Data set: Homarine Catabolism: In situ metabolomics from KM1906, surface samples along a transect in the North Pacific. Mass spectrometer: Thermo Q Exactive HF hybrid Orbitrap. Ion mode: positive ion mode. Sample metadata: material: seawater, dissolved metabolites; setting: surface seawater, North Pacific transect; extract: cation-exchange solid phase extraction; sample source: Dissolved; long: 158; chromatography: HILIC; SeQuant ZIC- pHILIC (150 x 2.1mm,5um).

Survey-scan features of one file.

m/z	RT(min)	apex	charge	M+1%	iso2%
401.887	18.78	3.9e4	-	-	-
475.893	18.78	1.8e4	-	-	-
424.263	18.79	1.8e4	-	-	-
122.060	18.79	1.6e4	-	-	-
108.081	18.82	1.6e4	-	-	-
185.117	18.84	1.7e4	-	-	-
143.011	18.84	1.7e4	-	-	-
98.061	18.85	1.8e4	-	-	-
399.891	18.87	4.8e4	-	-	-
127.087	18.87	2.0e4	-	-	-
480.860	18.87	1.9e4	-	-	-
227.260	18.87	1.8e4	-	-	-
229.199	18.87	1.7e4	-	-	-
164.971	18.87	1.6e4	-	-	-
188.948	18.87	1.6e4	-	-	-
251.985	18.87	1.5e4	-	-	-
178.123	18.87	1.5e4	-	-	-
335.978	18.89	2.1e4	-	-	-
390.964	18.89	2.1e4	-	-	-
115.050	18.89	1.7e4	-	-	-
163.033	18.89	1.5e4	-	-	-
172.116	18.89	1.4e4	-	-	-
279.903	18.92	1.8e4	-	-	-
340.882	18.93	1.8e4	-	-	-
77.039	18.95	4.2e4	-	-	-
479.863	18.95	2.0e4	-	-	-
73.065	18.95	1.8e4	-	-	-
111.039	18.95	1.6e4	-	-	-
222.950	18.95	1.5e4	-	-	-
197.009	18.96	1.7e4	-	-	-
212.165	18.96	1.6e4	-	-	-
94.046	18.96	1.5e4	-	-	-
130.933	18.98	1.5e4	-	-	-
391.961	19.01	5.6e4	-	-	-
294.973	19.01	2.1e4	-	-	-
185.117	19.01	1.7e4	-	-	-
169.086	19.01	1.6e4	-	-	-
280.911	19.01	1.6e4	-	-	-
316.188	19.04	1.6e4	-	-	-
165.068	19.06	1.7e4	-	-	-
397.916	19.07	2.5e4	-	-	-
304.248	19.07	1.8e4	-	-	-
124.041	19.09	3.0e4	-	-	-
416.374	19.09	1.8e4	-	-	-
496.872	19.12	1.9e4	-	-	-
440.906	19.13	1.6e4	-	-	-
354.994	19.13	1.5e4	-	-	-
423.869	19.15	1.6e4	-	-	-
307.946	19.15	1.5e4	-	-	-
171.102	19.17	1.7e4	-	-	-
173.081	19.17	1.6e4	-	-	-
212.212	19.18	2.2e4	-	-	-
475.893	19.18	1.5e4	-	-	-
274.994	19.20	2.0e4	-	-	-
171.960	19.20	1.8e4	-	-	-
127.075	19.21	1.6e4	-	-	-
93.045	19.21	1.4e4	-	-	-
399.027	19.23	1.6e4	-	-	-
312.041	19.24	1.6e4	-	-	-
139.075	19.24	1.5e4	-	-	-
185.154	19.24	1.5e4	-	-	-
188.128	19.26	1.8e4	-	-	-
424.264	19.26	1.6e4	-	-	-
197.009	19.29	1.6e4	-	-	-
98.995	19.29	1.5e4	-	-	-
232.114	19.31	1.7e4	-	-	-
100.025	19.31	1.7e4	-	-	-
309.041	19.31	1.6e4	-	-	-
143.011	19.31	1.5e4	-	-	-
333.056	19.34	2.6e4	-	-	-
300.977	19.34	1.9e4	-	-	-
198.950	19.35	2.0e4	-	-	-
174.113	19.35	1.7e4	-	-	-
141.051	19.37	6.9e4	-	-	-
478.865	19.37	4.1e4	-	-	-
113.060	19.37	1.8e4	-	-	-
230.140	19.37	1.6e4	-	-	-
227.259	19.37	1.6e4	-	-	-
303.903	19.37	1.5e4	-	-	-
340.883	19.38	1.7e4	-	-	-
404.859	19.38	1.5e4	-	-	-
140.143	19.38	1.5e4	-	-	-
100.051	19.38	1.4e4	-	-	-
257.968	19.40	1.6e4	-	-	-
77.039	19.42	4.0e4	-	-	-
124.041	19.43	3.1e4	-	-	-
398.913	19.45	1.9e4	-	-	-
123.081	19.45	1.7e4	-	-	-
151.097	19.46	1.6e4	-	-	-
456.883	19.48	2.1e4	-	-	-
211.097	19.48	2.0e4	-	-	-
202.144	19.48	1.6e4	-	-	-
380.859	19.49	1.5e4	-	-	-
136.076	19.49	1.5e4	-	-	-
335.945	19.49	1.5e4	-	-	-
300.928	19.49	1.5e4	-	-	-
234.116	19.51	1.5e4	-	-	-
227.255	19.56	1.8e4	-	-	-
124.044	19.57	1.9e4	-	-	-
233.122	19.59	1.8e4	-	-	-
